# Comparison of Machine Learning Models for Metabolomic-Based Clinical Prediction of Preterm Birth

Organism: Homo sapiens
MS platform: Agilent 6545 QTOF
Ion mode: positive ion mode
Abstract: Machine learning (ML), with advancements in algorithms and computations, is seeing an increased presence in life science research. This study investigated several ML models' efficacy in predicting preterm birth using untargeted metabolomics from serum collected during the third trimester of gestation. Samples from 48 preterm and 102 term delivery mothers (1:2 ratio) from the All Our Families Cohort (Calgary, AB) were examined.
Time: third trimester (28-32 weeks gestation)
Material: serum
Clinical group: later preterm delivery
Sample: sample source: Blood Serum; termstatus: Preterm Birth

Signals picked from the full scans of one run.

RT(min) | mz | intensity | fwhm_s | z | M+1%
2.49 | 163.034 | 2.6e3 | 5 | - | -
2.49 | 169.047 | 2.1e3 | 13 | - | -
2.49 | 275.109 | 1.4e3 | 8 | - | -
2.49 | 81.520 | 1.1e3 | 42 | - | -
2.49 | 216.122 | 6.0e2 | 6 | - | -
2.49 | 223.082 | 5.1e2 | 5 | - | -
2.50 | 260.148 | 6.1e2 | 12 | - | -
2.50 | 167.056 | 4.9e2 | 4 | - | -
2.50 | 215.052 | 1.5e3 | 11 | - | -
2.51 | 187.094 | 2.1e3 | 6 | - | -
2.53 | 282.118 | 1.3e3 | 6 | - | -
2.53 | 221.125 | 9.9e2 | 5 | - | -
2.53 | 90.028 | 6.9e2 | 6 | - | -
2.55 | 243.083 | 1.6e3 | 10 | - | -
2.55 | 132.052 | 6.3e2 | 8 | - | -
2.55 | 184.027 | 6.3e2 | 13 | - | -
2.55 | 150.062 | 6.0e2 | 7 | - | -
2.55 | 225.122 | 2.1e3 | 9 | - | -
2.55 | 265.153 | 2.0e3 | 5 | 1 | 18
2.55 | 102.046 | 1.5e3 | 7 | - | -
2.55 | 119.073 | 9.8e2 | 6 | - | -
2.55 | 324.159 | 8.8e2 | 6 | - | -
2.55 | 148.075 | 5.5e2 | 7 | - | -
2.56 | 93.070 | 1.8e3 | 6 | - | -
2.56 | 172.096 | 1.1e3 | 6 | - | -
2.56 | 283.164 | 9.8e2 | 6 | - | -
2.56 | 105.044 | 7.9e2 | 5 | - | -
2.56 | 77.038 | 2.6e3 | 7 | - | -
2.57 | 210.049 | 2.8e3 | 7 | - | -
2.57 | 118.065 | 1.0e3 | 6 | - | -
2.57 | 91.054 | 3.4e3 | 7 | - | -
2.57 | 105.070 | 1.4e3 | 6 | - | -
2.57 | 250.038 | 1.4e3 | 6 | - | -
2.57 | 296.079 | 7.7e2 | 6 | - | -
2.58 | 191.078 | 5.5e2 | 6 | - | -
2.58 | 108.052 | 5.2e2 | 6 | - | -
2.59 | 280.091 | 6.6e2 | 5 | - | -
2.59 | 266.010 | 5.1e2 | 6 | - | -
2.60 | 306.149 | 8.5e2 | 18 | - | -
2.61 | 98.059 | 5.3e2 | 6 | - | -
2.62 | 175.107 | 1.4e3 | 7 | - | -
2.62 | 124.064 | 9.3e2 | 4 | - | -
2.62 | 92.535 | 2.3e3 | 5 | - | -
2.62 | 193.044 | 5.9e2 | 7 | - | -
2.62 | 205.015 | 5.5e2 | 4 | - | -
2.63 | 87.080 | 2.3e3 | 5 | - | -
2.63 | 56.964 | 5.5e2 | 5 | - | -
2.63 | 69.069 | 5.4e2 | 6 | - | -
2.64 | 118.046 | 2.1e3 | 6 | - | -
2.64 | 206.033 | 7.2e2 | 5 | - | -
2.64 | 105.091 | 5.0e2 | 5 | - | -
2.65 | 328.138 | 2.1e3 | 17 | - | -
2.65 | 222.127 | 9.6e2 | 7 | - | -
2.65 | 113.059 | 8.4e2 | 5 | - | -
2.65 | 310.127 | 8.2e2 | 13 | - | -
2.66 | 215.124 | 6.2e2 | 5 | - | -
2.67 | 228.091 | 9.2e2 | 10 | - | -
2.67 | 191.068 | 5.7e2 | 6 | - | -
2.68 | 167.067 | 1.0e3 | 13 | - | -
2.68 | 211.056 | 6.3e2 | 13 | - | -
2.69 | 187.057 | 8.9e2 | 6 | - | -
2.69 | 240.101 | 6.9e2 | 7 | - | -
2.71 | 204.123 | 2.2e3 | 5 | - | -
2.71 | 173.080 | 1.4e3 | 8 | - | -
2.71 | 239.077 | 5.0e2 | 5 | - | -
2.71 | 88.509 | 5.1e2 | 30 | - | -
2.72 | 261.059 | 9.0e2 | 5 | - | -
2.72 | 114.091 | 9.6e2 | 7 | - | -
2.72 | 285.177 | 5.0e2 | 5 | - | -
2.73 | 90.091 | 1.4e3 | 8 | - | -
2.73 | 81.520 | 1.2e3 | 43 | - | -
2.75 | 192.063 | 2.2e3 | 6 | - | -
2.75 | 169.083 | 1.1e3 | 10 | - | -
2.76 | 167.012 | 5.3e2 | 42 | - | -
2.76 | 180.101 | 1.4e3 | 5 | - | -
2.76 | 187.094 | 1.1e3 | 4 | - | -
2.77 | 181.094 | 5.9e2 | 15 | - | -
2.77 | 326.243 | 6.2e2 | 6 | - | -
2.78 | 186.074 | 9.2e2 | 4 | - | -
2.78 | 194.117 | 5.1e2 | 45 | - | -
2.79 | 97.065 | 5.4e2 | 4 | - | -
2.80 | 120.531 | 1.1e3 | 4 | - | -
2.80 | 139.075 | 7.6e2 | 5 | - | -
2.80 | 231.083 | 6.4e2 | 6 | - | -
2.80 | 165.052 | 5.5e2 | 5 | - | -
2.80 | 166.048 | 5.3e2 | 6 | - | -
2.80 | 205.044 | 2.6e3 | 5 | - | -
2.80 | 195.063 | 1.3e3 | 5 | - | -
2.80 | 125.059 | 1.1e3 | 4 | - | -
2.80 | 146.041 | 6.9e2 | 5 | - | -
2.81 | 100.017 | 5.2e2 | 4 | - | -
2.81 | 269.148 | 7.9e2 | 6 | - | -
2.82 | 295.127 | 1.8e3 | 4 | - | -
2.82 | 240.122 | 5.3e2 | 17 | - | -
2.82 | 164.068 | 9.3e2 | 7 | - | -
2.83 | 184.040 | 2.3e3 | 6 | - | -
2.83 | 239.088 | 5.4e2 | 6 | - | -
2.84 | 307.161 | 6.4e2 | 5 | - | -
2.84 | 224.126 | 5.4e2 | 10 | - | -
2.85 | 185.042 | 1.8e3 | 5 | - | -
2.85 | 299.159 | 7.2e2 | 6 | - | -
2.85 | 334.172 | 1.1e3 | 5 | - | -
2.86 | 321.141 | 1.6e3 | 5 | - | -
2.86 | 216.123 | 1.5e3 | 3 | - | -
2.86 | 155.117 | 5.6e2 | 6 | - | -
2.86 | 320.157 | 1.7e3 | 5 | - | -
2.86 | 123.091 | 1.0e3 | 28 | - | -
2.87 | 147.052 | 2.1e3 | 6 | - | -
2.87 | 218.174 | 1.1e3 | 3 | - | -
2.87 | 132.004 | 3.8e3 | 186 | - | -
2.87 | 185.078 | 2.3e3 | 7 | - | -
2.87 | 182.078 | 1.0e3 | 6 | - | -
2.87 | 208.091 | 6.0e2 | 3 | - | -
2.88 | 245.099 | 3.4e3 | 6 | 1 | 10
2.88 | 130.065 | 5.7e2 | 12 | - | -
2.88 | 281.115 | 5.4e2 | 6 | - | -
2.89 | 224.090 | 1.0e3 | 10 | - | -
2.89 | 201.073 | 2.8e3 | 4 | - | -
2.89 | 215.089 | 1.7e3 | 5 | - | -
2.89 | 152.107 | 6.8e2 | 4 | - | -
2.90 | 211.093 | 3.2e3 | 4 | - | -
2.90 | 197.078 | 1.6e3 | 5 | - | -
2.91 | 289.124 | 5.9e2 | 5 | - | -
2.91 | 228.085 | 5.8e2 | 3 | - | -
2.92 | 167.067 | 2.0e3 | 5 | - | -
2.92 | 212.128 | 7.6e2 | 4 | - | -
2.93 | 302.146 | 8.5e2 | 4 | - | -
2.94 | 290.158 | 5.5e2 | 4 | - | -
2.94 | 222.077 | 5.1e2 | 5 | - | -
2.94 | 102.091 | 5.9e2 | 7 | - | -
2.95 | 184.169 | 1.3e3 | 4 | - | -
2.96 | 172.133 | 5.9e2 | 4 | - | -
2.96 | 122.096 | 5.0e2 | 36 | - | -
2.97 | 164.068 | 1.7e3 | 5 | - | -
2.97 | 233.076 | 5.7e2 | 4 | - | -
2.97 | 219.053 | 2.7e3 | 4 | - | -
2.97 | 133.051 | 7.2e2 | 3 | - | -
2.98 | 181.047 | 2.3e3 | 5 | - | -
2.98 | 107.541 | 9.9e2 | 5 | - | -
2.98 | 87.028 | 7.6e2 | 5 | - | -
2.98 | 212.148 | 5.2e2 | 4 | - | -
2.99 | 220.116 | 1.0e3 | 4 | - | -
2.99 | 273.093 | 6.9e2 | 7 | - | -
2.99 | 178.122 | 5.6e2 | 30 | - | -
2.99 | 138.053 | 1.6e3 | 5 | - | -
2.99 | 242.099 | 1.4e3 | 4 | - | -
2.99 | 116.070 | 1.0e3 | 5 | - | -
2.99 | 188.031 | 7.6e2 | 4 | - | -
3.00 | 255.083 | 5.3e2 | 14 | - | -
3.01 | 228.120 | 2.5e3 | 4 | - | -
3.01 | 155.068 | 7.2e2 | 12 | - | -
3.02 | 180.063 | 1.6e3 | 11 | - | -
3.02 | 231.083 | 2.1e3 | 4 | - | -
3.02 | 437.310 | 9.2e2 | 3 | 1 | 30
3.02 | 121.520 | 9.2e2 | 4 | - | -
3.03 | 245.099 | 3.5e3 | 5 | 1 | 10
3.03 | 207.023 | 8.8e2 | 4 | - | -
3.04 | 249.159 | 7.7e2 | 6 | - | -
3.04 | 249.064 | 6.2e2 | 4 | - | -
3.04 | 101.007 | 6.2e2 | 4 | - | -
3.04 | 203.088 | 7.5e2 | 5 | - | -
3.04 | 289.124 | 6.6e2 | 5 | - | -
3.05 | 226.104 | 3.5e3 | 5 | - | -
3.05 | 147.030 | 1.3e3 | 50 | - | -
3.05 | 146.117 | 8.5e2 | 4 | - | -
3.05 | 218.138 | 6.9e2 | 5 | - | -
3.06 | 232.154 | 2.5e3 | 4 | 1 | 11
3.06 | 173.078 | 1.9e3 | 4 | - | -
3.06 | 211.143 | 9.1e2 | 5 | - | -
3.06 | 231.120 | 1.6e3 | 4 | - | -
3.07 | 192.063 | 8.7e2 | 5 | - | -
3.07 | 110.059 | 6.3e2 | 4 | - | -
3.07 | 238.106 | 2.1e3 | 4 | - | -
3.08 | 167.067 | 1.1e3 | 7 | - | -
3.08 | 257.148 | 7.6e2 | 4 | - | -
3.08 | 176.073 | 2.3e3 | 5 | - | -
3.08 | 170.118 | 2.0e3 | 4 | - | -
3.08 | 170.081 | 1.7e3 | 5 | - | -
3.08 | 279.130 | 6.4e2 | 6 | - | -
3.08 | 233.069 | 5.3e2 | 3 | - | -
3.09 | 140.068 | 3.1e3 | 8 | - | -
3.09 | 268.115 | 3.1e3 | 4 | 1 | 13
3.09 | 257.098 | 2.3e3 | 5 | - | -
3.09 | 151.039 | 1.1e3 | 4 | - | -
3.09 | 271.040 | 7.8e2 | 3 | - | -
3.09 | 227.052 | 7.0e2 | 4 | - | -
3.09 | 130.526 | 1.1e3 | 4 | - | -
3.09 | 110.011 | 8.4e2 | 6 | - | -
3.09 | 276.143 | 5.3e2 | 3 | - | -
3.09 | 95.085 | 5.3e2 | 3 | - | -
3.10 | 215.088 | 1.4e3 | 4 | - | -
3.10 | 61.007 | 1.1e3 | 48 | - | -
3.10 | 190.047 | 9.1e2 | 4 | - | -
3.10 | 156.037 | 5.1e2 | 4 | - | -
3.10 | 225.110 | 8.7e2 | 7 | - | -
3.10 | 212.094 | 5.4e2 | 12 | - | -
3.11 | 201.073 | 1.9e3 | 6 | - | -
3.11 | 239.088 | 1.5e3 | 3 | - | -
3.11 | 195.063 | 8.0e2 | 4 | - | -
3.12 | 163.034 | 5.3e2 | 10 | - | -
